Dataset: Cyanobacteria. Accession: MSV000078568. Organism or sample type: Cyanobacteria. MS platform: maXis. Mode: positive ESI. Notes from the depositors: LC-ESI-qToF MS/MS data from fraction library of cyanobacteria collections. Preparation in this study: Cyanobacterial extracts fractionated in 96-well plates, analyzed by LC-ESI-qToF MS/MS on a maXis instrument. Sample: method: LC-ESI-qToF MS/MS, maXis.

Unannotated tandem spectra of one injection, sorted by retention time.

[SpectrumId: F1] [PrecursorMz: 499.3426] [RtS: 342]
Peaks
(499.338 100)
(497.322 60)
(481.332 27)
(479.319 12)
(459.297 12)
(480.318 12)
(471.208 11)
(482.326 9)
(198.976 9)
(193.116 8)
(419.874 8)
(460.312 8)
(434.123 8)
(334.114 7)
(177.129 7)
(214.022 7)
(315.253 7)
(227.172 7)
$$$$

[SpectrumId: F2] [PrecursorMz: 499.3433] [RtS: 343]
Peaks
(499.339 100)
(497.319 67)
(481.323 29)
(235.179 11)
(333.175 11)
(331.920 10)
(352.196 10)
(441.214 10)
(156.107 10)
(478.304 10)
(135.105 9)
(223.143 9)
(479.311 9)
(229.202 9)
(379.175 9)
(399.289 8)
(459.271 8)
(223.167 8)
$$$$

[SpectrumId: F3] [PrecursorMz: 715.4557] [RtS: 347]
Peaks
(421.232 100)
(419.274 26)
(422.233 25)
(321.147 21)
(221.064 10)
(423.239 8)
(422.294 7)
(425.264 6)
(277.125 6)
(282.095 6)
(713.393 6)
(713.455 6)
(420.276 6)
(389.189 5)
(133.082 5)
(333.178 5)
(421.312 5)
(473.108 5)
$$$$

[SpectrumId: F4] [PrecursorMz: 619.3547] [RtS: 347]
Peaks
(619.347 100)
(530.300 26)
(421.154 17)
(277.143 16)
(435.221 12)
(531.306 12)
(617.300 12)
(478.116 11)
(269.101 11)
(532.290 11)
(391.235 11)
(143.068 10)
(353.172 10)
(541.348 9)
(442.273 9)
(320.250 9)
(324.113 9)
(334.192 9)
$$$$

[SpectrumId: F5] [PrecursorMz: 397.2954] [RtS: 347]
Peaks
(317.208 100)
(397.292 35)
(318.212 19)
(296.194 9)
(295.185 7)
(323.216 7)
(199.067 7)
(299.159 6)
(339.194 5)
(395.279 5)
(159.075 5)
(189.091 5)
(143.090 5)
(165.121 5)
(319.220 5)
(379.293 5)
(395.223 5)
(381.323 5)
$$$$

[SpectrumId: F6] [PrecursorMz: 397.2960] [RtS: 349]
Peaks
(317.208 100)
(318.214 45)
(295.187 41)
(397.291 41)
(199.168 14)
(299.158 12)
(181.158 10)
(237.111 8)
(219.139 8)
(319.216 8)
(199.073 8)
(333.140 8)
(364.219 6)
(247.173 6)
(137.141 6)
(225.077 6)
(273.256 6)
(269.174 6)
$$$$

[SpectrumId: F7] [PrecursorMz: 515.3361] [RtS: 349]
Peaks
(515.335 100)
(513.350 28)
(477.301 27)
(513.318 17)
(255.127 15)
(453.283 15)
(323.175 13)
(371.663 12)
(435.271 11)
(317.207 11)
(484.289 11)
(182.157 10)
(441.247 10)
(105.073 10)
(179.175 10)
(297.135 10)
(156.092 10)
(195.104 10)
$$$$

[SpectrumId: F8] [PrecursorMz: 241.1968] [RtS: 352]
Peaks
(199.169 100)
(200.172 27)
(162.975 13)
(221.162 7)
(115.078 7)
(185.135 6)
(161.133 5)
(181.164 5)
(185.100 5)
(161.191 5)
(195.137 5)
(169.101 5)
(157.099 5)
(93.076 5)
(117.073 5)
(138.879 5)
(202.098 4)
(237.112 4)
$$$$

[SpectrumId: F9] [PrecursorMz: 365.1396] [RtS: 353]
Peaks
(365.137 100)
(363.249 11)
(362.237 5)
(283.122 4)
(237.119 3)
(255.126 3)
(301.132 2)
(347.259 2)
(291.146 2)
(305.248 2)
(278.145 2)
(363.171 1)
(296.158 1)
(318.161 1)
(273.140 1)
(295.229 1)
(284.122 1)
(249.189 1)
$$$$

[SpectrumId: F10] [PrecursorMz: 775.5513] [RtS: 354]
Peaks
(317.208 100)
(481.328 33)
(318.210 26)
(320.257 22)
(479.312 13)
(400.283 12)
(482.332 9)
(401.279 8)
(480.324 7)
(351.186 7)
(483.339 6)
(319.207 6)
(348.296 5)
(321.257 5)
(384.222 4)
(213.164 4)
(365.189 4)
(281.096 4)
$$$$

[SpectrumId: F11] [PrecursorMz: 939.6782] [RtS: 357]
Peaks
(479.314 100)
(481.328 84)
(482.325 30)
(480.316 30)
(483.342 18)
(495.298 14)
(463.315 11)
(484.339 11)
(412.117 10)
(485.308 9)
(937.654 9)
(467.351 9)
(496.306 9)
(513.312 9)
(486.320 8)
(497.330 8)
(541.355 8)
(409.213 8)
$$$$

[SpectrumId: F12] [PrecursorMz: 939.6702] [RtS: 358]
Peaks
(479.312 100)
(481.327 45)
(480.317 36)
(482.331 19)
(483.345 12)
(499.328 6)
(478.290 5)
(936.638 5)
(935.610 5)
(477.340 5)
(463.314 4)
(495.313 4)
(629.236 4)
(404.708 4)
(484.344 4)
(541.348 4)
(303.190 4)
(854.237 4)
$$$$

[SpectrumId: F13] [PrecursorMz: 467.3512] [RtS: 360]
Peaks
(467.348 100)
(465.336 34)
(224.206 13)
(145.096 13)
(195.123 13)
(452.328 13)
(464.361 13)
(271.112 12)
(453.339 12)
(464.321 12)
(143.096 11)
(154.100 11)
(357.204 11)
(398.351 11)
(255.098 11)
(281.199 11)
(173.139 11)
(342.279 11)
$$$$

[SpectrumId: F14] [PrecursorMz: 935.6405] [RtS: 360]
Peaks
(479.311 100)
(480.316 49)
(481.329 37)
(483.341 23)
(497.324 15)
(477.310 14)
(496.305 11)
(493.291 10)
(489.291 10)
(268.934 9)
(312.893 8)
(389.267 8)
(431.294 8)
(138.096 8)
(474.312 8)
(539.359 8)
(450.231 8)
(616.189 8)
$$$$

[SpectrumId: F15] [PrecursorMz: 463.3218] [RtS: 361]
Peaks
(463.317 100)
(461.279 24)
(373.198 15)
(460.372 13)
(197.130 13)
(461.364 13)
(177.092 12)
(340.228 12)
(191.113 11)
(354.171 11)
(385.784 11)
(437.489 11)
(301.059 11)
(325.256 11)
(394.243 10)
(203.147 10)
(442.337 10)
(201.124 10)
$$$$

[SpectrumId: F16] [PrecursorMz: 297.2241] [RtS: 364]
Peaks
(277.216 100)
(278.219 25)
(153.091 13)
(147.118 10)
(241.193 10)
(161.131 9)
(279.225 9)
(165.126 7)
(189.133 6)
(175.147 6)
(152.115 6)
(231.213 6)
(129.064 6)
(151.110 6)
(145.098 5)
(295.226 5)
(297.221 5)
(132.091 5)
$$$$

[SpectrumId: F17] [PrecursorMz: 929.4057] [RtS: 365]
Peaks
(929.397 100)
(481.327 88)
(482.328 52)
(367.131 20)
(567.244 19)
(467.345 17)
(557.219 14)
(281.099 13)
(653.278 13)
(481.197 12)
(826.354 11)
(453.176 11)
(484.341 11)
(643.249 11)
(431.275 10)
(739.318 10)
(299.109 10)
(385.138 10)
$$$$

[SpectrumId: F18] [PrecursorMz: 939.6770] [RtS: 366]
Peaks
(481.328 100)
(482.330 45)
(483.341 13)
(497.320 11)
(477.300 8)
(513.314 8)
(484.347 7)
(479.312 6)
(499.338 5)
(498.317 5)
(478.302 5)
(497.365 4)
(468.363 4)
(495.318 4)
(487.334 3)
(158.105 3)
(178.055 3)
(788.238 3)
$$$$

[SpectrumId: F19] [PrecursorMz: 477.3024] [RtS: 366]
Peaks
(477.298 100)
(475.346 20)
(277.099 12)
(181.155 11)
(135.117 11)
(159.111 10)
(430.206 9)
(458.332 9)
(382.165 9)
(423.318 9)
(439.252 9)
(457.339 8)
(444.070 8)
(475.266 8)
(360.276 8)
(265.256 8)
(338.930 8)
(276.209 8)
$$$$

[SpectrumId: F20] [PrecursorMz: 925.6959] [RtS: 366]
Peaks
(922.012 100)
(481.328 64)
(923.014 34)
(483.340 20)
(467.351 19)
(482.329 18)
(477.302 11)
(480.314 10)
(367.135 9)
(479.309 9)
(481.204 8)
(653.280 8)
(924.018 8)
(557.214 7)
(478.300 7)
(789.991 7)
(471.189 6)
(468.352 6)
$$$$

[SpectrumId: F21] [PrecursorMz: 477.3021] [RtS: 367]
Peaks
(477.296 100)
(442.345 4)
(424.328 4)
(441.337 4)
(267.194 3)
(439.320 3)
(369.166 3)
(175.153 3)
(280.156 3)
(225.167 3)
(308.162 3)
(474.351 3)
(251.185 3)
(468.306 3)
(475.299 3)
(280.118 3)
(286.224 3)
(293.224 3)
$$$$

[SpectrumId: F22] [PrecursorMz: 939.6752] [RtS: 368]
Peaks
(481.327 100)
(477.296 90)
(482.333 62)
(479.308 61)
(483.346 30)
(478.300 25)
(939.672 21)
(937.656 15)
(480.320 15)
(248.140 14)
(497.328 14)
(588.206 11)
(195.115 11)
(483.270 11)
(550.752 11)
(933.335 11)
(242.927 10)
(495.309 10)
$$$$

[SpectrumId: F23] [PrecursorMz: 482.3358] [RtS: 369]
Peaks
(482.329 100)
(479.308 48)
(463.379 28)
(480.317 19)
(200.946 18)
(333.231 17)
(297.094 17)
(465.339 17)
(308.173 17)
(460.680 17)
(265.123 16)
(444.070 16)
(177.098 16)
(311.236 16)
(343.223 16)
(161.128 15)
(191.094 15)
(163.107 15)
$$$$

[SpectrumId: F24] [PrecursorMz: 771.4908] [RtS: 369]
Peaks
(771.488 100)
(478.296 14)
(477.299 10)
(317.175 9)
(546.231 9)
(399.289 8)
(634.739 8)
(317.132 8)
(385.019 8)
(754.801 8)
(331.211 8)
(493.288 7)
(749.408 7)
(479.302 7)
(496.387 7)
(247.126 7)
(253.138 7)
(361.891 7)
$$$$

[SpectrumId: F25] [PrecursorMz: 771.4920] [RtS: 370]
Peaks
(771.487 100)
(768.380 7)
(769.381 6)
(330.106 5)
(334.216 5)
(107.086 4)
(479.305 4)
(433.286 4)
(318.237 4)
(375.264 4)
(347.194 4)
(515.208 4)
(322.192 4)
(333.198 4)
(427.247 3)
(718.355 3)
(703.766 3)
(300.210 3)
$$$$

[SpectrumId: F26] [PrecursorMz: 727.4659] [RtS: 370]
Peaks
(727.460 100)
(725.291 11)
(281.096 7)
(295.114 7)
(386.301 7)
(481.321 7)
(381.148 6)
(639.257 6)
(725.499 6)
(433.204 6)
(407.178 5)
(409.116 5)
(423.303 5)
(349.259 5)
(480.845 5)
(195.057 5)
(209.081 5)
(300.100 5)
$$$$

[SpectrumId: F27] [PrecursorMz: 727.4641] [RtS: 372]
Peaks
(727.458 100)
(666.305 5)
(303.138 4)
(379.144 4)
(594.381 4)
(285.077 4)
(399.082 4)
(489.265 4)
(725.293 4)
(476.277 3)
(181.125 3)
(254.067 3)
(659.153 3)
(221.153 3)
(508.301 3)
(642.263 3)
(235.102 3)
(279.104 3)
$$$$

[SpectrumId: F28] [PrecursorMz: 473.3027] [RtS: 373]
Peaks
(473.299 100)
(439.317 5)
(455.347 5)
(233.188 4)
(457.332 3)
(173.131 3)
(267.067 3)
(426.342 3)
(471.319 3)
(409.350 3)
(423.329 3)
(251.195 3)
(471.257 2)
(355.257 2)
(409.314 2)
(205.153 2)
(265.155 2)
(137.094 2)
$$$$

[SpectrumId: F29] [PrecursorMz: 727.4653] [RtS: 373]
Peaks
(727.458 100)
(283.152 3)
(296.103 3)
(464.284 3)
(324.271 3)
(177.082 3)
(349.218 3)
(454.163 3)
(188.109 3)
(266.174 3)
(509.235 3)
(301.131 3)
(443.135 3)
(725.431 3)
(133.098 3)
(293.216 3)
(490.269 3)
(391.198 3)
$$$$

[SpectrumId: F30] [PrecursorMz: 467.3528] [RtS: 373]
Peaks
(467.351 100)
(465.331 69)
(464.252 15)
(428.770 11)
(119.084 11)
(176.124 11)
(219.139 11)
(133.100 10)
(187.112 10)
(159.131 10)
(352.256 9)
(386.234 9)
(229.805 9)
(427.354 9)
(465.254 9)
(195.137 9)
(227.148 9)
(307.146 9)
$$$$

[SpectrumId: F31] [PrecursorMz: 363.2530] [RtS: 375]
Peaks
(363.249 100)
(361.235 13)
(361.205 5)
(349.307 4)
(361.175 4)
(310.844 4)
(131.087 4)
(196.060 4)
(222.077 3)
(304.213 3)
(319.230 3)
(301.215 3)
(312.080 3)
(165.053 3)
(206.076 3)
(210.188 3)
(297.059 3)
(236.161 3)
$$$$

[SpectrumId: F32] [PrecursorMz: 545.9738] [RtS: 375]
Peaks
(201.994 100)
(417.927 78)
(203.992 64)
(415.932 47)
(419.926 45)
(205.987 23)
(545.969 23)
(421.924 19)
(467.346 18)
(204.994 18)
(416.929 16)
(543.980 16)
(418.929 16)
(391.938 13)
(389.931 13)
(130.043 12)
(420.925 10)
(217.126 10)
$$$$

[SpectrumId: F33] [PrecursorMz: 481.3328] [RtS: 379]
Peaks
(481.328 100)
(479.313 75)
$$$$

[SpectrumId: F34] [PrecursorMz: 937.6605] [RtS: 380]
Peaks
(481.327 100)
(482.330 24)
(479.313 21)
(483.333 9)
(480.314 6)
(477.299 4)
$$$$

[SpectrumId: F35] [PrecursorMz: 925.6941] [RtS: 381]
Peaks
(481.327 100)
(482.330 36)
(922.007 23)
(923.014 10)
(483.334 8)
(465.337 7)
(467.347 5)
(479.308 3)
$$$$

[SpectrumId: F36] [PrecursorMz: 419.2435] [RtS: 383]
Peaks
(419.239 100)
(239.124 32)
(203.105 19)
(341.205 18)
(335.191 15)
(203.180 13)
(317.173 13)
(163.111 12)
(378.741 10)
(142.077 10)
(298.673 10)
(145.939 10)
(199.113 9)
(95.089 9)
(239.084 9)
(135.114 9)
(376.189 9)
(376.224 9)
$$$$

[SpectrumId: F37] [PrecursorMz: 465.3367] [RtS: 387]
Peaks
(463.299 100)
(465.332 27)
(337.160 5)
(363.259 5)
(131.094 4)
(457.260 4)
(79.953 4)
(324.159 3)
(291.199 3)
(306.191 3)
(349.244 3)
(287.066 3)
$$$$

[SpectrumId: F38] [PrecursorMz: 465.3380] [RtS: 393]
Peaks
(465.334 100)
(453.317 5)
(453.819 5)
(463.303 4)
(444.314 3)
(425.339 3)
(427.350 3)
(187.147 2)
(232.150 2)
(239.145 2)
(380.195 2)
(225.839 2)
(335.158 2)
(436.931 2)
(227.058 2)
(407.333 2)
(179.108 2)
(185.113 2)
$$$$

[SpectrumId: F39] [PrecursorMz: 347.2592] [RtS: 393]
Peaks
(347.255 100)
(329.244 23)
(330.252 8)
(284.154 8)
(119.047 7)
(177.020 7)
(149.091 6)
(325.146 6)
(231.140 6)
(329.300 6)
(254.203 6)
(147.115 5)
(305.175 5)
(316.215 5)
(131.087 5)
(263.085 5)
(336.698 5)
(121.068 5)
$$$$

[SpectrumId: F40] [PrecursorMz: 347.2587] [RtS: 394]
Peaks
(347.255 100)
(329.243 26)
(345.232 8)
(270.312 5)
(109.099 5)
(271.321 4)
(330.248 4)
(181.117 3)
(134.985 3)
(189.163 3)
(235.151 3)
(206.902 3)
(246.104 3)
(95.048 3)
(305.203 3)
(289.137 3)
(266.258 3)
(117.070 3)
$$$$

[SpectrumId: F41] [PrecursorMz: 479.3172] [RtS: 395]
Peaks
(479.312 100)
(477.300 4)
(460.295 2)
(459.352 1)
(460.342 1)
(147.119 1)
(409.406 1)
(350.715 1)
(442.332 1)
(238.929 1)
(135.098 1)
(438.301 1)
(441.332 1)
(238.139 1)
(173.101 1)
(177.095 1)
(145.065 1)
(443.826 1)
$$$$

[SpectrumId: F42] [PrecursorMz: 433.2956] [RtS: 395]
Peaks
(433.291 100)
(431.289 26)
(430.292 17)
(382.768 10)
(211.138 10)
(430.478 9)
(105.077 9)
(431.333 8)
(270.307 8)
(393.129 8)
(213.147 8)
(427.349 7)
(296.206 7)
(232.922 7)
(308.176 7)
(107.086 7)
(159.117 7)
(207.180 7)
$$$$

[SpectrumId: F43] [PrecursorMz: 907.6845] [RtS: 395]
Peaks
(465.332 100)
(466.331 34)
(481.318 17)
(447.308 16)
(479.313 16)
(467.345 15)
(482.329 15)
(480.317 13)
(433.295 9)
(463.314 9)
(446.249 8)
(344.101 8)
(415.282 8)
(348.136 8)
(221.965 7)
(450.288 7)
(461.300 7)
(274.881 7)
$$$$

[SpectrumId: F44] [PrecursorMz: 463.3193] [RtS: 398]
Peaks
(425.336 100)
(443.349 55)
(461.362 50)
(442.335 40)
(407.321 39)
(444.348 38)
(343.265 37)
(181.161 35)
(157.099 34)
(461.262 34)
(167.141 33)
(220.134 33)
(122.102 32)
(219.145 32)
(135.123 31)
(460.254 29)
(159.114 27)
(119.085 26)
$$$$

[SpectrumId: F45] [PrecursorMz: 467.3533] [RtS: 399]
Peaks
(467.348 100)
(465.330 23)
(173.098 5)
(119.082 5)
(399.252 5)
(327.263 4)
(93.087 4)
(464.314 4)
(212.096 3)
(459.262 3)
(107.047 3)
(133.102 3)
(174.141 3)
(370.241 3)
(427.275 3)
(247.204 3)
(344.101 3)
(463.303 3)
$$$$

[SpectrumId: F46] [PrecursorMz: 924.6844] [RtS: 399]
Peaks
(479.312 100)
(481.326 39)
(480.316 37)
(922.011 32)
(483.340 25)
(467.349 19)
(482.330 12)
(468.349 11)
(923.015 7)
(484.344 5)
(477.294 3)
$$$$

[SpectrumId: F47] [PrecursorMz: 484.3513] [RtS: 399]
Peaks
(481.327 100)
(482.329 87)
(465.336 11)
(131.101 7)
(461.325 7)
(464.807 7)
(236.163 6)
(480.297 6)
(185.138 6)
(462.326 6)
(145.022 6)
(173.100 6)
(186.135 6)
(163.109 5)
(271.178 5)
(203.113 5)
(381.695 5)
(481.264 5)
$$$$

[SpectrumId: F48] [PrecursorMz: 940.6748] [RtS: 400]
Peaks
(479.313 100)
(481.325 87)
(482.331 46)
(480.315 37)
(497.325 18)
(467.348 14)
(468.356 10)
(483.340 10)
(493.309 7)
(484.340 6)
(495.316 6)
(500.304 6)
(940.667 6)
(499.339 6)
(937.658 5)
(469.353 5)
(485.304 4)
(485.322 4)
$$$$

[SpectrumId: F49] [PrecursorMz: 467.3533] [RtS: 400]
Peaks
(467.350 100)
(465.333 29)
(205.158 2)
(427.351 2)
(464.315 1)
(425.340 1)
(409.346 1)
(465.258 1)
$$$$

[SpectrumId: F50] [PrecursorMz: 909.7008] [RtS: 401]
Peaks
(467.349 100)
(468.352 28)
(465.333 16)
(466.336 5)
(909.688 4)
$$$$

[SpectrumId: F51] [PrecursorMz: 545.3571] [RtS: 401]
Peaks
(467.350 100)
(465.334 37)
(468.349 27)
(543.339 13)
(466.327 13)
(481.322 13)
(469.362 12)
(101.005 12)
(543.300 12)
(527.273 11)
(508.368 7)
(527.367 7)
(542.344 7)
(360.208 7)
(383.836 7)
(470.375 7)
(407.335 6)
(299.166 6)
$$$$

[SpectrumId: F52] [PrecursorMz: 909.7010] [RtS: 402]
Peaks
(467.349 100)
(468.354 39)
(465.334 20)
(469.353 9)
(466.335 9)
(467.191 3)
(470.351 3)
(485.351 3)
$$$$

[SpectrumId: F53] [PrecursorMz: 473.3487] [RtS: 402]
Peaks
(473.343 100)
(455.316 10)
(471.309 10)
(441.335 9)
(439.312 8)
(431.804 8)
(456.311 8)
(213.176 7)
(297.183 7)
(157.102 7)
(159.113 7)
(173.095 7)
(307.219 7)
(424.327 7)
(440.833 7)
(453.302 7)
(145.101 6)
(394.325 6)
$$$$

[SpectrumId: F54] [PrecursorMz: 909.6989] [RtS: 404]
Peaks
(465.333 100)
(466.336 35)
(467.345 29)
(468.356 10)
(463.313 7)
(907.688 6)
(451.314 5)
(469.359 5)
(464.305 5)
(452.323 4)
(481.325 4)
(527.289 4)
(506.362 3)
(906.641 3)
(470.254 3)
(907.633 3)
(294.304 3)
$$$$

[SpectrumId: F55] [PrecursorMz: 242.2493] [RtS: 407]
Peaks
(242.247 100)
(162.970 11)
(142.122 6)
(180.092 6)
(240.228 5)
(184.129 5)
(116.103 4)
(134.100 4)
(195.040 4)
(130.132 4)
(214.124 4)
(131.000 4)
(223.135 4)
(124.984 4)
(201.177 4)
(173.134 4)
(164.970 3)
(216.982 3)
$$$$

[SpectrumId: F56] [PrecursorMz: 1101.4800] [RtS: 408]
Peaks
(1101.468 100)
(653.268 16)
(729.289 10)
(911.409 10)
(453.176 9)
(395.167 8)
(730.277 8)
(739.315 8)
(988.413 7)
(815.334 7)
(281.102 7)
(911.362 7)
(997.415 7)
(481.203 6)
(367.132 6)
(539.206 6)
(503.364 6)
(567.243 6)
$$$$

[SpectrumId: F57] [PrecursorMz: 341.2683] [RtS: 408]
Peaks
(341.265 100)
(324.317 13)
(145.956 11)
(319.180 11)
(122.065 10)
(193.112 9)
(263.127 9)
(220.946 9)
(301.076 9)
(236.126 9)
(167.077 9)
(141.071 8)
(229.102 8)
(209.116 8)
(180.047 8)
(286.167 8)
(329.141 8)
(208.949 8)
$$$$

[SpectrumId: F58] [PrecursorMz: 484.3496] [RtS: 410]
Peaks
(484.346 100)
(481.328 67)
(482.324 41)
(425.354 34)
(407.331 23)
(245.231 19)
(481.265 18)
(439.328 18)
(243.169 17)
(232.959 17)
(314.243 17)
(202.829 17)
(211.155 16)
(107.082 16)
(148.118 16)
(187.112 16)
(128.063 15)
(157.101 15)
$$$$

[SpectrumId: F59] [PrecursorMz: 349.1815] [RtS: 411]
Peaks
(349.179 100)
(347.253 22)
(173.134 10)
(270.316 10)
(278.250 9)
(185.127 9)
(199.150 8)
(301.215 7)
(226.182 6)
(198.984 6)
(266.241 6)
(290.690 6)
(133.100 6)
(137.123 6)
(296.158 6)
(298.182 6)
(233.229 6)
(254.171 6)
$$$$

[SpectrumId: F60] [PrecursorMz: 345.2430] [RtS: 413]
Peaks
(345.239 100)
(343.219 10)
(264.151 4)
(203.178 4)
(287.134 4)
(161.102 4)
(170.156 4)
(286.153 4)
(235.179 3)
(180.097 3)
(230.073 3)
(311.247 3)
(192.994 3)
(300.879 3)
(301.214 3)
(147.013 3)
(230.958 3)
(227.184 3)
$$$$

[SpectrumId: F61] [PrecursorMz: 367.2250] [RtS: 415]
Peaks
(367.220 100)
(347.258 14)
(135.113 14)
(237.156 13)
(283.128 11)
(134.105 9)
(191.052 9)
(120.089 9)
(283.151 9)
(283.225 9)
(179.076 9)
(225.086 9)
(321.096 9)
(365.123 9)
(247.164 8)
(350.342 8)
(168.075 8)
(365.193 8)
$$$$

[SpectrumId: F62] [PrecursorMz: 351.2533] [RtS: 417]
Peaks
(351.250 100)
(349.176 31)
(135.128 8)
(227.184 7)
(255.086 6)
(107.086 6)
(233.087 6)
(341.143 6)
(348.735 6)
(95.087 6)
(118.050 6)
(143.084 6)
(302.141 6)
(305.248 6)
(218.092 6)
(272.205 5)
(103.053 5)
(111.955 5)
$$$$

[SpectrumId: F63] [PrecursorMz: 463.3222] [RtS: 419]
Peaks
(463.318 100)
(461.322 7)
(155.097 5)
(273.269 5)
(424.335 5)
(425.339 5)
(203.175 5)
(373.138 5)
(347.224 5)
(407.331 5)
(418.040 5)
(148.965 5)
(199.108 5)
(324.245 5)
(134.070 5)
(245.159 5)
(225.140 4)
(293.141 4)
$$$$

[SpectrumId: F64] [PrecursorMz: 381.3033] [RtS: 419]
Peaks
(381.299 100)
(363.289 46)
(364.292 33)
(349.269 20)
(379.279 17)
(153.058 16)
(233.187 13)
(341.216 13)
(265.178 11)
(163.112 11)
(275.277 11)
(154.067 10)
(279.214 10)
(321.107 10)
(107.087 9)
(129.067 9)
(237.162 9)
(235.124 9)
$$$$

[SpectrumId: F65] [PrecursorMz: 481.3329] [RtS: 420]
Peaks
(481.330 100)
(479.313 65)
(423.328 11)
(478.306 9)
(242.177 7)
(462.330 7)
(194.104 7)
(274.050 6)
(395.765 6)
(183.098 6)
(157.101 6)
(203.181 6)
(380.183 6)
(186.070 6)
(291.178 6)
(471.831 6)
(226.105 6)
(281.172 6)
$$$$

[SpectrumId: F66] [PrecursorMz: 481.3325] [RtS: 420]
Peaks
(481.328 100)
(479.311 73)
(165.090 15)
(299.854 8)
(425.336 8)
(297.104 8)
(361.111 8)
(464.286 7)
(173.100 7)
(217.076 7)
(223.117 7)
(403.183 7)
(400.057 7)
(219.203 6)
(259.136 6)
(159.080 6)
(162.995 6)
(219.065 6)
$$$$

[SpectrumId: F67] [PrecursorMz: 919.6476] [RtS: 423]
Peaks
(479.310 100)
(481.328 55)
(480.314 35)
(463.320 26)
(677.942 22)
(917.536 21)
(789.987 19)
(677.977 18)
(789.629 14)
(482.335 14)
(310.058 13)
(492.267 13)
(462.328 12)
(251.103 11)
(327.162 11)
(247.946 11)
(360.011 11)
(335.093 11)
$$$$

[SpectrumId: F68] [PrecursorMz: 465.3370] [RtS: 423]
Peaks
(465.331 100)
(463.316 79)
(463.776 5)
(462.297 5)
(325.249 5)
(389.267 5)
(94.098 5)
(352.207 5)
(249.189 4)
(189.026 4)
(197.121 4)
(217.128 4)
(170.104 4)
(422.802 4)
(423.335 4)
(431.295 4)
(144.061 4)
(146.093 4)
$$$$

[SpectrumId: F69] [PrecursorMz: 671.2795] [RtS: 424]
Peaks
(671.273 100)
(669.287 25)
(568.248 23)
(593.234 18)
(668.363 17)
(570.276 15)
(440.240 14)
(594.231 14)
(429.211 14)
(567.250 14)
(307.167 13)
(237.151 13)
(347.216 13)
(313.107 12)
(413.131 12)
(471.187 12)
(570.243 12)
(195.104 12)
$$$$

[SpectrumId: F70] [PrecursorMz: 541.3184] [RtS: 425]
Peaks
(541.314 100)
(373.198 97)
(374.199 21)
(345.203 17)
(465.334 12)
(345.167 7)
(523.301 7)
(466.337 6)
(327.160 6)
(219.099 5)
(480.487 4)
(498.485 4)
(467.352 4)
(221.147 3)
(467.241 3)
(287.122 3)
(289.103 3)
(375.202 3)
$$$$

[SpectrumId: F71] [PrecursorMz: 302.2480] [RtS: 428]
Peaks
(302.244 100)
(131.089 12)
(250.154 12)
(241.154 11)
(232.147 11)
(271.148 10)
(280.160 8)
(253.161 8)
(97.989 7)
(233.153 7)
(224.148 7)
(245.072 6)
(282.185 6)
(117.073 6)
(125.134 6)
(225.038 6)
(175.151 6)
(157.049 6)
$$$$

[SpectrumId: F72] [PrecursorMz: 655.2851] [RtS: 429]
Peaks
(339.250 100)
(655.276 62)
(577.240 49)
(653.297 49)
(575.264 23)
(578.243 21)
(576.262 20)
(340.253 20)
(605.230 16)
(567.263 12)
(637.262 11)
(491.202 11)
(636.288 10)
(635.287 9)
(653.419 8)
(535.228 8)
(564.266 7)
(492.210 7)
$$$$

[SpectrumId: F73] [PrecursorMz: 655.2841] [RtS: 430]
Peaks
(577.239 100)
(339.253 90)
(340.255 67)
(653.301 66)
(578.246 57)
(575.269 42)
(637.261 37)
(638.268 37)
(635.284 33)
(491.212 24)
(576.275 22)
(505.223 21)
(347.175 19)
(653.366 18)
(579.251 18)
(603.264 18)
(606.237 17)
(367.224 14)
$$$$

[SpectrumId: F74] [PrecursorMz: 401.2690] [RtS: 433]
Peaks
(399.303 100)
(183.034 54)
(370.766 51)
(185.138 50)
(321.239 50)
(318.807 47)
(310.332 46)
(386.179 46)
(199.147 45)
(259.937 45)
(145.102 44)
(149.096 44)
(173.136 43)
(195.113 43)
(343.197 43)
(371.771 42)
(378.761 42)
(280.266 41)
$$$$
